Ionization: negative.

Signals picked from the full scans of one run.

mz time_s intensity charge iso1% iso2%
361.702 6 3.2e1 - - -
301.777 7 4.4e1 - - -
303.773 8 5.3e1 - - -
307.771 9 5.5e1 - - -
364.716 10 4.2e1 - - -
365.708 14 3.0e1 - - -
363.710 18 3.6e1 - - -
305.773 21 6.8e1 - - -
310.773 21 4.3e1 - - -
362.709 21 4.3e1 - - -
304.772 24 8.7e1 - - -
298.781 26 3.2e1 - - -
366.719 26 3.1e1 - - -
300.777 27 4.5e1 - - -
302.773 28 8.0e1 - - -
240.862 29 3.2e1 - - -
307.773 32 5.1e1 - - -
360.704 34 3.6e1 - - -
306.770 36 6.8e1 - - -
305.772 36 5.7e1 - - -
307.769 36 5.3e1 - - -
146.891 36 3.3e1 - - -
288.923 43 8.9e2 - - -
402.901 43 6.1e2 - - -
418.877 43 4.6e2 - - -
304.902 43 4.6e2 - - -
532.854 43 4.5e2 - - -
273.950 43 3.7e2 - - -
174.946 43 3.6e2 - - -
290.925 43 2.4e2 - - -
534.852 43 2.4e2 - - -
386.924 43 2.3e2 - - -
434.853 43 2.1e2 - - -
330.914 43 1.0e2 - - -
329.917 43 8.7e1 - - -
344.893 43 7.5e1 - - -
114.983 43 7.2e1 - - -
146.955 44 1.4e2 - - -
130.977 44 1.1e2 - - -
158.970 45 4.5e2 - - -
131.077 48 5.8e1 - - -
333.046 50 2.1e2 - - -
259.014 51 1.3e2 - - -
565.025 52 7.0e2 1 21 -
602.979 52 2.3e2 - - -
606.047 53 1.3e2 - - -
360.703 54 2.1e2 - - -
261.064 54 2.0e2 - - -
197.903 54 1.3e2 - - -
535.016 54 7.7e1 - - -
257.886 54 4.2e1 - - -
195.043 55 7.3e2 - - -
362.704 55 1.6e2 - - -
243.890 55 1.4e2 - - -
199.896 55 5.9e1 - - -
536.144 56 1.5e4 1 12 6
377.074 56 3.2e2 - - -
468.977 56 1.3e2 - - -
323.018 56 7.2e1 - - -
439.060 57 4.9e2 - - -
342.101 57 3.7e2 - - -
552.140 57 1.7e2 - - -
486.984 57 1.7e2 - - -
540.033 57 1.7e2 - - -
480.984 57 1.0e2 - - -
133.007 58 1.8e2 - - -
114.998 58 8.3e1 - - -
383.980 58 5.5e1 - - -
196.962 58 5.0e1 - - -
213.895 58 4.3e1 - - -
341.095 59 5.6e2 - - -
197.899 59 9.7e1 - - -
216.896 59 6.9e1 - - -
245.885 59 5.3e1 - - -
244.849 59 3.3e1 - - -
214.893 60 4.8e1 - - -
400.771 61 5.3e1 - - -
627.943 62 3.2e1 - - -
406.771 63 4.2e1 - - -
242.852 64 3.1e1 - - -
246.929 65 4.6e1 - - -
440.017 65 3.6e1 - - -
560.899 65 3.2e1 - - -
436.021 66 1.7e3 - - -
439.029 66 8.9e1 - - -
402.769 66 6.5e1 - - -
306.775 66 4.0e1 - - -
401.778 66 3.8e1 - - -
561.900 66 3.3e1 - - -
565.888 66 3.1e1 - - -
403.772 67 5.5e1 - - -
404.770 67 4.8e1 - - -
307.769 70 4.3e1 - - -
305.771 71 5.4e1 - - -
300.778 73 4.7e1 - - -
306.771 74 6.0e1 - - -
210.034 75 8.6e1 - - -
302.774 75 6.5e1 - - -
240.851 75 3.6e1 - - -
643.144 78 8.2e1 - - -
422.010 79 2.2e2 - - -
306.774 79 5.9e1 - - -
307.773 79 5.1e1 - - -
439.015 79 3.2e1 - - -
390.038 80 2.8e2 - - -
303.774 83 4.7e1 - - -
310.776 84 3.9e1 - - -
361.981 85 1.3e2 - - -
306.064 86 4.9e2 1 26 -
724.977 86 1.4e2 - - -
232.944 86 8.0e1 - - -
485.853 86 4.1e1 - - -
540.033 87 4.5e2 - - -
669.055 87 4.2e2 - - -
272.077 87 2.6e2 1 15 -
433.940 87 2.4e2 - - -
430.939 87 1.6e2 - - -
427.939 87 1.4e2 - - -
254.067 87 1.2e2 - - -
354.981 87 1.1e2 - - -
726.960 87 9.2e1 - - -
429.942 87 8.7e1 - - -
359.982 87 8.0e1 - - -
143.039 87 6.0e1 - - -
288.052 87 4.9e1 - - -
210.078 87 4.6e1 - - -
160.001 87 4.0e1 - - -
191.013 87 3.5e1 - - -
799.011 88 2.4e2 - - -
801.011 88 1.9e2 - - -
803.007 88 4.9e1 - - -
561.902 89 2.1e2 - - -
495.939 89 5.3e1 - - -
640.854 89 3.5e1 - - -
438.025 90 1.9e3 1 24 -
437.034 90 1.9e3 - - -
436.531 90 9.9e2 - - -
436.669 90 7.2e2 - - -
928.976 90 6.1e2 - - -
372.027 90 4.9e2 - - -
436.358 90 4.1e2 - - -
491.945 90 3.2e2 1 17 62
563.900 90 3.1e2 - - -
565.897 90 1.9e2 - - -
562.901 90 1.9e2 - - -
560.903 90 1.8e2 - - -
557.901 90 1.6e2 - - -
559.902 90 1.3e2 - - -
122.963 90 1.3e2 - - -
537.946 90 1.1e2 - - -
437.800 90 1.1e2 - - -
641.858 90 9.0e1 - - -
534.943 90 4.5e1 - - -
636.839 90 4.2e1 - - -
634.827 90 4.1e1 - - -
307.777 91 4.2e1 - - -
302.774 93 6.9e1 - - -
308.771 93 6.3e1 - - -
128.029 95 1.2e2 - - -
242.852 96 3.7e1 - - -
316.805 96 3.1e1 - - -
114.998 97 6.0e1 - - -
260.884 97 5.8e1 - - -
256.884 97 3.6e1 - - -
402.930 98 1.1e2 - - -
257.883 98 3.5e1 - - -
170.918 98 3.1e1 - - -
303.776 100 5.1e1 - - -
304.774 103 7.2e1 - - -
250.933 103 5.0e1 - - -
246.928 103 4.2e1 - - -
305.774 104 6.1e1 - - -
248.929 104 5.6e1 - - -
306.772 105 6.5e1 - - -
300.782 107 4.2e1 - - -
240.856 107 3.8e1 - - -
436.025 108 2.1e2 - - -
438.020 108 5.1e1 - - -
410.916 109 1.2e2 - - -
412.914 110 7.6e1 - - -
611.122 112 2.6e2 1 26 16
307.771 112 5.4e1 - - -
1241.337 114 4.4e1 - - -
250.935 116 4.5e1 - - -
242.858 117 3.2e1 - - -
450.036 118 2.0e3 1 25 25
310.772 118 4.5e1 - - -
685.149 121 5.1e1 - - -
301.776 124 4.2e1 - - -
364.713 125 3.2e1 - - -
246.926 127 3.6e1 - - -
306.773 129 6.9e1 - - -
302.778 132 6.4e1 - - -
301.774 136 4.7e1 - - -
536.091 137 1.4e2 - - -
164.886 139 1.1e2 - - -
362.708 139 3.1e1 - - -
298.783 140 3.2e1 - - -
250.933 142 4.6e1 - - -
300.779 142 4.0e1 - - -
